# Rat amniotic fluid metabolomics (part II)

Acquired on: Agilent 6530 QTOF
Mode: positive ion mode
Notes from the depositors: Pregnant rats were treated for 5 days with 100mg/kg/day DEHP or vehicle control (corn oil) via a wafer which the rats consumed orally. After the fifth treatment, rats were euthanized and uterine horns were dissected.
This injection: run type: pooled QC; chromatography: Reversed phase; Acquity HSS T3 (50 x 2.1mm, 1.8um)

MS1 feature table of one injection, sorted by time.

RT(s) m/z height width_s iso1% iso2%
1328 771.964 7.0e3 3 83 -
1328 764.968 4.1e3 3 - -
1329 580.292 2.4e4 3 35 11
1329 276.633 1.7e4 4 30 -
1329 240.100 1.5e4 4 - -
1329 297.148 1.5e4 4 34 -
1329 293.246 1.3e4 5 26 -
1329 570.348 1.3e4 6 44 -
1329 269.644 8.6e3 3 27 -
1329 534.298 8.5e3 4 39 -
1329 275.634 7.2e3 4 - -
1329 298.146 6.9e3 5 - -
1329 535.298 6.1e3 4 - -
1329 295.199 5.9e3 2 - -
1329 549.806 5.7e3 4 - -
1329 422.770 5.4e3 3 - -
1329 356.526 5.3e3 3 58 -
1329 665.440 4.7e3 3 70 -
1329 275.134 4.2e3 3 - -
1329 769.471 4.2e3 2 - -
1329 333.240 2.2e4 3 23 -
1329 530.317 2.2e4 2 - -
1329 454.292 1.6e4 3 27 -
1329 417.778 1.3e4 3 47 -
1329 463.308 1.0e4 2 29 -
1329 418.773 5.6e3 3 72 -
1329 494.296 5.5e3 3 - -
1329 325.236 5.5e3 3 - -
1329 304.653 4.3e3 4 - -
1329 476.278 4.2e3 4 - -
1329 533.317 4.1e3 3 - -
1329 598.269 3.9e3 2 - -
1330 323.255 2.2e4 4 21 -
1330 273.648 1.2e4 3 38 -
1330 283.263 9.1e3 5 - -
1330 309.624 6.9e3 4 - -
1330 246.624 4.9e3 3 - -
1330 586.307 4.4e3 4 - -
1330 507.330 1.5e4 4 - -
1330 339.223 6.9e3 5 - -
1330 129.979 5.9e3 6 - -
1330 101.965 5.5e3 6 - -
1330 480.339 4.6e3 5 - -
1331 292.655 2.7e4 3 26 -
1331 460.730 1.7e4 3 53 -
1331 461.319 9.9e3 4 - -
1331 720.407 7.0e3 3 - -
1331 317.246 6.4e3 2 - -
1331 403.244 4.8e3 2 - -
1331 708.400 4.0e3 4 75 -
1331 725.341 3.0e4 3 44 -
1331 809.291 2.3e4 3 47 -
1331 74.097 2.2e4 4 - -
1331 465.098 1.9e4 4 31 43
1331 330.021 1.8e4 3 18 -
1331 401.130 1.4e4 4 24 -
1331 473.738 1.3e4 2 50 -
1331 326.084 1.3e4 3 - -
1331 273.029 1.3e4 4 - -
1331 629.810 1.2e4 2 92 -
1331 641.811 8.9e3 2 74 -
1331 733.416 6.8e3 3 51 -
1331 195.015 6.7e3 2 - -
1331 288.994 6.7e3 3 - -
1331 654.822 6.1e3 2 - -
1331 371.046 5.0e3 3 - -
1331 695.410 4.6e3 5 - -
1331 827.265 4.3e3 2 - -
1331 472.730 4.1e3 3 - -
1332 394.215 1.7e4 4 - -
1332 71.086 1.6e4 3 - -
1332 409.240 1.6e4 3 - -
1332 144.999 1.2e4 3 - -
1332 57.070 9.9e3 3 - -
1332 395.225 5.7e3 4 - -
1332 422.246 5.3e3 3 - -
1332 167.014 1.9e4 4 - -
1332 186.981 1.4e4 7 - -
1332 595.382 1.3e4 3 48 16
1332 719.407 1.2e4 4 - -
1332 141.959 9.9e3 6 - -
1332 699.381 9.9e3 3 - -
1332 371.255 9.2e3 4 - -
1332 116.986 8.7e3 6 - -
1332 717.447 8.6e3 3 - -
1332 504.317 7.3e3 4 - -
1332 142.991 4.9e3 6 - -
1332 309.234 4.7e3 4 - -
1332 667.410 4.2e3 3 - -
1333 396.207 1.6e4 2 - -
1333 341.262 1.6e4 4 - -
1333 169.107 1.4e4 2 - -
1333 145.954 1.4e4 7 - -
1333 639.407 1.3e4 3 37 -
1333 99.969 1.3e4 7 - -
1333 305.247 1.3e4 3 25 -
1333 140.995 1.2e4 7 - -
1333 487.338 1.1e4 4 - -
1333 126.549 1.0e4 2 - -
1333 505.344 9.8e3 4 - -
